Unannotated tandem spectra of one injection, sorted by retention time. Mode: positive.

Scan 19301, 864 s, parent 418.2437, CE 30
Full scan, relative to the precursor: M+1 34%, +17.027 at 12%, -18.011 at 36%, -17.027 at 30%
Mass = 55.165; 88.112; 88.553; 91.832; 93.087; 166.810
Intensity = 627; 1000; 544; 548; 686; 686

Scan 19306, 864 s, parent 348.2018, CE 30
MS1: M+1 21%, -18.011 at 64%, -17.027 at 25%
Mass = 58.353; 175.829; 257.379
Intensity = 839; 901; 1000

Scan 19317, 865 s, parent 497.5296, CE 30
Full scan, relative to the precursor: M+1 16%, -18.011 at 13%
Mass = 53.087; 60.974; 286.787; 483.321
Intensity = 915; 966; 875; 1000

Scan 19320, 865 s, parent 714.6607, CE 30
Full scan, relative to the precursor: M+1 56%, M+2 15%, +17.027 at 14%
Mass = 83.085; 133.086; 224.806; 325.274; 326.278; 337.276
Intensity = 294; 286; 273; 858; 1000; 276

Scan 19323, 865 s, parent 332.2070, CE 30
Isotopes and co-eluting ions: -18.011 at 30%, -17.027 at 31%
Mass = 57.120; 75.112; 82.550; 103.486; 138.071; 261.495
Intensity = 1000; 903; 939; 845; 917; 868

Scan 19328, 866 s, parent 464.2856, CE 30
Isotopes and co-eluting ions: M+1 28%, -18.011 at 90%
Mass = 56.312; 65.193; 74.096; 77.673; 108.109; 185.475; 201.677; 365.936
Intensity = 607; 586; 1000; 659; 709; 674; 610; 627

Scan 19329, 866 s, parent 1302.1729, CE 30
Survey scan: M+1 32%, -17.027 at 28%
Mass = 172.137; 330.739; 784.940
Intensity = 982; 861; 1000

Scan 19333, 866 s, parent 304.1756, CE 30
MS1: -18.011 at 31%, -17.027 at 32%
Mass = 52.179; 68.975; 117.205; 150.144; 169.085; 239.715
Intensity = 948; 885; 852; 994; 1000; 994

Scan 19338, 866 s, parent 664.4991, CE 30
Mass = 439.203; 440.207; 495.266; 496.269; 551.329; 552.332; 607.398; 608.395
Intensity = 166; 237; 535; 1000; 219; 647; 45; 256

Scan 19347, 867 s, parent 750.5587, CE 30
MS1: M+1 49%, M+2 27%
Mass = 88.112
Intensity = 1000

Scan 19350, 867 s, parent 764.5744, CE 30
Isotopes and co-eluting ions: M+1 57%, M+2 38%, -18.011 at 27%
Mass = 102.128
Intensity = 1000

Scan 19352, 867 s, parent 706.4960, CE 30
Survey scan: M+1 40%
Mass = 159.088; 341.400; 439.201; 495.266; 551.330; 565.528; 587.943; 607.394; 607.506; 663.457
Intensity = 111; 95; 209; 1000; 908; 165; 100; 753; 140; 249

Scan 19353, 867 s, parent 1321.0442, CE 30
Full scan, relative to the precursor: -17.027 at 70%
Mass = 140.997; 176.025; 390.866; 511.472; 699.720
Intensity = 831; 787; 938; 1000; 777

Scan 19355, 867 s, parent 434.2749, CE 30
Mass = 57.070; 69.070; 71.085; 74.097; 83.086; 88.112; 95.945; 97.064; 97.101; 106.949; 111.117
Intensity = 470; 632; 572; 420; 987; 1000; 360; 371; 808; 331; 426

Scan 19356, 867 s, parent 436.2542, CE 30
Mass = 71.086; 149.023; 167.034; 216.112
Intensity = 119; 1000; 221; 93

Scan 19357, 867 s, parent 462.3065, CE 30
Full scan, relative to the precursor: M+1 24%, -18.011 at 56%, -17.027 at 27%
Mass = 52.980; 59.060; 88.112; 101.050; 102.127; 300.876; 429.264
Intensity = 407; 482; 1000; 324; 356; 379; 312

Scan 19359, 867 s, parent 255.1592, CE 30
Mass = 95.085; 111.044; 137.096; 153.882; 153.898; 220.807
Intensity = 799; 1000; 995; 786; 842; 849

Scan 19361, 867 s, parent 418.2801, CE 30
Mass = 63.945; 80.977; 88.112; 97.064; 153.109; 203.031; 232.789; 355.763
Intensity = 405; 361; 1000; 452; 407; 392; 374; 396

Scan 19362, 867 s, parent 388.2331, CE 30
Mass = 50.827; 77.431; 88.112; 92.709
Intensity = 155; 163; 1000; 165

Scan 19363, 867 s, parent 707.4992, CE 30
Mass = 120.056; 366.262; 431.099; 439.205; 495.265; 496.272; 551.218; 551.326; 552.335; 607.391; 608.393; 663.457
Intensity = 68; 62; 65; 118; 984; 91; 109; 1000; 259; 735; 130; 286

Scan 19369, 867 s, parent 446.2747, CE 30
Mass = 88.112; 102.128; 311.909; 390.044; 409.151
Intensity = 1000; 357; 246; 274; 225

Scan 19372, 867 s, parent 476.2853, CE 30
Mass = 59.060; 88.112; 93.012; 239.209; 378.326; 423.869
Intensity = 680; 1000; 518; 611; 644; 569

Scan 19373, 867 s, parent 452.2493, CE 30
Mass = 88.112; 90.125; 99.045; 133.086; 239.149
Intensity = 500; 482; 550; 1000; 576

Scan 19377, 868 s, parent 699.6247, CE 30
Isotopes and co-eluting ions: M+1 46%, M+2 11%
Mass = 104.418; 106.364; 147.968; 168.515; 251.245; 376.310
Intensity = 845; 843; 766; 1000; 857; 820

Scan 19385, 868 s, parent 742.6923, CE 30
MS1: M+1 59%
Mass = 102.128; 111.512; 169.312; 382.351
Intensity = 1000; 388; 369; 402

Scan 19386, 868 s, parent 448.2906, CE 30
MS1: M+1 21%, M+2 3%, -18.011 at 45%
Mass = 54.362; 59.060; 86.147; 88.112; 90.115; 92.432; 153.551
Intensity = 173; 263; 187; 1000; 210; 168; 154

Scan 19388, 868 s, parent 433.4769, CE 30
Mass = 59.060; 69.930; 88.112; 179.842
Intensity = 664; 499; 1000; 431

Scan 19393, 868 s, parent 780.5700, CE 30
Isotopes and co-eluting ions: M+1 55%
Mass = 118.122; 119.126; 140.068; 164.074; 184.073; 243.945; 389.652
Intensity = 1000; 55; 73; 58; 141; 48; 50

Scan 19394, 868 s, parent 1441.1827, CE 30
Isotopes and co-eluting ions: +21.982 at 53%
Mass = 420.196; 554.229; 873.426; 1099.020; 1223.757
Intensity = 918; 1000; 970; 977; 952

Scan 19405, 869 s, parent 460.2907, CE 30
Mass = 87.955; 88.112; 102.128; 119.086; 143.076; 159.065; 228.931; 383.315; 412.901
Intensity = 495; 1000; 632; 639; 386; 962; 450; 869; 432

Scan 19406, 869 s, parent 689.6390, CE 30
Mass = 106.846; 133.086; 297.243; 298.246; 414.111; 549.530
Intensity = 247; 269; 1000; 702; 235; 425

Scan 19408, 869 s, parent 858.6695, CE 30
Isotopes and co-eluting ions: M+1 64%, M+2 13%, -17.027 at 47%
Mass = 146.982; 184.073; 364.963; 603.536; 675.533
Intensity = 70; 1000; 46; 72; 97

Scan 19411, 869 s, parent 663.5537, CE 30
Mass = 383.140; 439.203; 495.266; 496.270; 551.329; 552.332; 607.391
Intensity = 47; 299; 1000; 93; 618; 66; 245

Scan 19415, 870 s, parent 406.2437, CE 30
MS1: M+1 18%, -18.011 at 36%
Mass = 53.324; 56.783; 83.810; 88.112; 88.190; 99.044
Intensity = 678; 680; 674; 1000; 817; 782

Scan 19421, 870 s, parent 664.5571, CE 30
Mass = 439.204; 440.207; 495.266; 496.269; 497.277; 551.327; 552.332; 553.335; 607.389; 608.396
Intensity = 149; 249; 398; 1000; 54; 170; 686; 50; 40; 292

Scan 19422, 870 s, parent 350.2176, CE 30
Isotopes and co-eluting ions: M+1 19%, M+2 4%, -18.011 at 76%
Mass = 72.554; 100.723; 101.382; 308.074; 325.700; 335.131
Intensity = 949; 993; 1000; 921; 910; 956

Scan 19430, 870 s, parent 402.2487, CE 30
Mass = 74.096; 81.902; 88.112; 102.127; 132.071
Intensity = 439; 366; 1000; 604; 329

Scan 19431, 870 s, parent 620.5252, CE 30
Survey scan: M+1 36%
Mass = 107.139; 121.833; 184.074; 216.277; 325.274; 401.743
Intensity = 419; 409; 1000; 432; 836; 478

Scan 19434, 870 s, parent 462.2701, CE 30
Mass = 88.112; 102.128; 113.059; 117.964; 189.059; 193.092; 288.792
Intensity = 995; 1000; 509; 489; 598; 538; 564

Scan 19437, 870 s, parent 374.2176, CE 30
Mass = 59.060; 88.112; 120.005; 308.333
Intensity = 790; 1000; 729; 833

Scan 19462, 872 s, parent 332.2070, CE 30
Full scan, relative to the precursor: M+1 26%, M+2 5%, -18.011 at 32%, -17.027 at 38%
Mass = 59.060; 88.112; 242.031; 313.389
Intensity = 499; 1000; 548; 542

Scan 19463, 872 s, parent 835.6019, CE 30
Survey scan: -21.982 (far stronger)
Mass = 116.868; 146.981; 154.951; 184.073; 331.730; 630.556; 640.225; 651.534; 652.536; 776.527; 835.596
Intensity = 74; 1000; 80; 999; 71; 125; 92; 279; 814; 261; 380

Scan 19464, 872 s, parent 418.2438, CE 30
Mass = 71.877; 88.112; 93.815; 102.127; 120.170
Intensity = 304; 1000; 338; 308; 329

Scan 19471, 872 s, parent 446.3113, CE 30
Mass = 59.060; 86.001; 88.112; 202.802; 277.853
Intensity = 420; 250; 1000; 288; 311

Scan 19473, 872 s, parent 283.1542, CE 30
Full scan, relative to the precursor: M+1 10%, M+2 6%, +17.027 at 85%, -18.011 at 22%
Mass = 65.307; 92.914; 103.541; 117.079; 125.918; 134.480
Intensity = 849; 1000; 874; 817; 911; 881

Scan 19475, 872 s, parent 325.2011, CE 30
Mass = 92.665; 310.293
Intensity = 1000; 997

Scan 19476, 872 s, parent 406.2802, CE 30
Mass = 56.166; 61.206; 88.112; 138.579; 157.424; 356.994; 387.855
Intensity = 689; 694; 1000; 662; 725; 872; 750

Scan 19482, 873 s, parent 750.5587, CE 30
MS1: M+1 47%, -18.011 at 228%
Mass = 88.112; 707.501
Intensity = 1000; 45

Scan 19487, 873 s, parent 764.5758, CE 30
Mass = 102.128; 184.073; 185.077; 308.333; 359.257; 361.274; 406.307
Intensity = 1000; 196; 41; 47; 138; 64; 42

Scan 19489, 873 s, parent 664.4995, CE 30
Mass = 384.145; 439.202; 440.207; 495.266; 496.270; 551.328; 552.331; 608.394
Intensity = 41; 182; 216; 502; 1000; 208; 625; 244

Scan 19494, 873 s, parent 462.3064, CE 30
Mass = 59.060; 88.112; 102.128; 102.879; 168.048
Intensity = 470; 1000; 617; 318; 370

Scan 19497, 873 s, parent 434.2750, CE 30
Mass = 88.112; 194.167; 272.723; 297.207; 342.276
Intensity = 1000; 856; 734; 973; 803

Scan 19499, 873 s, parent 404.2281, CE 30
Mass = 61.101; 70.457; 74.105; 79.582; 88.112; 111.667; 118.261; 124.136; 127.282; 152.306; 246.379; 278.472
Intensity = 373; 373; 428; 441; 1000; 415; 450; 375; 405; 393; 406; 396

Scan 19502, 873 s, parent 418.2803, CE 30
Mass = 88.112; 99.044; 136.085; 209.823; 344.046
Intensity = 1000; 551; 450; 396; 450

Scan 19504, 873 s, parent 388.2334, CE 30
Mass = 67.834; 77.766; 88.112; 96.757; 105.812; 108.037; 169.273; 301.112
Intensity = 166; 160; 1000; 163; 168; 162; 157; 165

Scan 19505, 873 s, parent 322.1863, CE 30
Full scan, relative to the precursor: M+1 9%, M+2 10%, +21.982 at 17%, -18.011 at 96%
Mass = 50.464; 109.627; 111.080; 129.081
Intensity = 812; 816; 1000; 729

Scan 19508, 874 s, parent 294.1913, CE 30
Mass = 79.853; 134.686; 170.093
Intensity = 855; 837; 1000

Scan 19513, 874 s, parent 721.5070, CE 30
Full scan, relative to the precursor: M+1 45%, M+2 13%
Mass = 184.074; 352.407; 544.795; 567.510
Intensity = 1000; 530; 729; 590

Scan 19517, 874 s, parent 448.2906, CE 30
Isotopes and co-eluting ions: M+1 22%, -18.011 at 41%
Mass = 59.060; 88.112; 97.065; 300.963
Intensity = 355; 1000; 319; 218

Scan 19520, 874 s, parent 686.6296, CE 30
Mass = 175.747
Intensity = 1000

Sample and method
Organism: Caenorhabditis elegans
Acquired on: Thermo Orbitrap ID-X Tribrid
Genotype: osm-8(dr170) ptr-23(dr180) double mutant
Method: positive mode lipidomics, C18
Medium: NGM plates with OP50, 51 mM NaCl
Time: day 1 adult
Material: whole worms (day 1 adults)
Sample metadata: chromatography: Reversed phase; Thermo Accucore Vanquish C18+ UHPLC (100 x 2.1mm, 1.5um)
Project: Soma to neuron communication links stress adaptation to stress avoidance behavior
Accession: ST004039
